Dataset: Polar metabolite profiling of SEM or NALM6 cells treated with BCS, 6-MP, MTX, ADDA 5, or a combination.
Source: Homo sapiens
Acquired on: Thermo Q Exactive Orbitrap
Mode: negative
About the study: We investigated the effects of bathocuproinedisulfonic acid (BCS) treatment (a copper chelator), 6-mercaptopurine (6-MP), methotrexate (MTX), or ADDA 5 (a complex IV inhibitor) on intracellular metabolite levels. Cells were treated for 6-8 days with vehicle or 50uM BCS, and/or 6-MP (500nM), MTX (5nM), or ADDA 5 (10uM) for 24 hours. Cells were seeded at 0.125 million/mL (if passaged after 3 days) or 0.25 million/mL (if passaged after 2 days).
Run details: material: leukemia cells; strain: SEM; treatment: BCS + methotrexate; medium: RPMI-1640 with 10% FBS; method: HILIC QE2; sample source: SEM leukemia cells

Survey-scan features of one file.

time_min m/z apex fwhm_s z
0.06 136.042 7.1e5 6 -
0.21 94.981 1.9e6 5 -
0.37 166.055 5.0e5 12 -
0.47 94.981 2.0e6 16 -
0.57 94.981 2.1e6 11 -
0.57 135.031 3.3e5 8 -
0.70 166.055 5.0e5 19 -
0.73 135.031 3.2e5 20 -
0.76 81.046 3.7e5 26 1
0.76 106.042 1.7e5 11 -
0.78 94.981 2.0e6 9 -
0.89 94.981 2.2e6 16 -
1.04 80.965 8.2e5 50 -
1.17 135.031 3.2e5 22 -
1.43 135.031 3.1e5 12 -
1.45 81.046 3.9e5 36 -
1.48 166.055 5.1e5 60 -
1.51 94.981 2.1e6 5 -
1.56 81.046 3.8e5 6 -
1.61 94.981 2.2e6 17 -
1.61 135.946 1.6e6 114 -
1.74 747.521 1.0e6 9 1
1.74 775.554 3.8e5 10 1
1.74 774.536 2.5e5 7 -
1.74 865.508 2.5e5 9 1
1.74 819.522 2.3e5 10 -
1.74 773.538 2.1e5 10 -
1.74 913.584 2.0e5 7 1
1.74 867.521 1.7e5 7 1
1.76 463.265 2.0e5 7 1
1.76 465.305 1.6e5 8 1
1.76 883.539 1.6e6 12 1
1.76 484.306 9.5e5 9 1
1.76 810.533 8.7e5 9 1
1.76 786.534 8.1e5 12 1
1.76 834.532 7.7e5 9 1
1.76 836.549 7.6e5 10 1
1.76 760.518 7.3e5 12 1
1.76 393.769 6.3e5 11 2
1.76 838.566 6.2e5 10 1
1.76 812.548 5.2e5 10 1
1.76 861.555 4.7e5 12 1
1.76 857.524 4.6e5 10 1
1.76 98.398 4.3e5 9 -
1.76 534.302 3.2e5 7 1
1.76 98.509 2.1e5 10 -
1.76 911.569 2.1e5 9 1
1.76 87.619 1.9e5 10 -
1.76 95.980 1.6e5 102 -
1.76 752.559 1.6e5 7 -
1.76 98.396 1.4e5 7 -
1.78 654.304 1.5e6 8 1
1.78 434.309 2.6e5 9 -
1.79 765.532 4.8e5 15 -
1.79 863.569 3.6e5 10 1
1.79 282.280 2.9e5 7 -
1.79 626.273 2.5e5 8 1
1.79 328.286 1.9e5 8 -
1.79 945.360 1.5e5 6 -
1.79 379.754 1.4e5 6 2
1.81 312.291 7.2e5 7 1
1.81 284.260 6.0e5 8 -
1.81 536.505 2.4e5 11 -
1.81 766.544 1.9e6 39 1
1.81 750.549 1.1e6 41 1
1.81 742.542 5.2e5 47 -
1.81 744.557 4.4e5 73 1
1.81 749.536 2.9e5 9 -
1.81 872.603 2.8e5 39 -
1.81 738.510 2.7e5 12 1
1.81 716.527 2.6e5 25 -
1.81 165.042 2.4e5 12 -
1.81 117.021 2.3e5 105 -
1.81 826.563 1.8e5 6 -
1.81 311.295 1.5e5 6 -
1.83 281.249 8.7e5 13 -
1.84 325.184 1.6e6 10 1
1.84 764.528 1.0e6 25 -
1.84 722.516 8.7e5 33 1
1.84 869.580 6.5e5 32 -
1.84 339.200 4.4e5 12 -
1.84 226.029 4.3e5 9 -
1.84 154.996 3.6e5 7 -
1.84 866.559 3.6e5 23 -
1.84 894.590 3.2e5 28 1
1.84 698.561 2.9e5 19 -
1.84 275.013 2.6e5 17 -
1.84 778.567 2.5e5 10 -
1.84 336.327 1.8e5 18 -
1.84 99.009 1.5e5 105 -
1.85 311.169 1.4e6 10 1
1.85 265.148 8.0e5 9 -
1.85 378.818 4.2e5 6 -
1.85 422.772 2.1e5 3 -
1.86 846.592 1.9e6 41 1
1.86 848.606 8.5e5 48 1
1.86 297.153 6.7e5 10 1
1.86 394.006 4.1e5 9 -
1.86 892.574 3.5e5 20 -
1.86 854.597 3.4e5 35 -
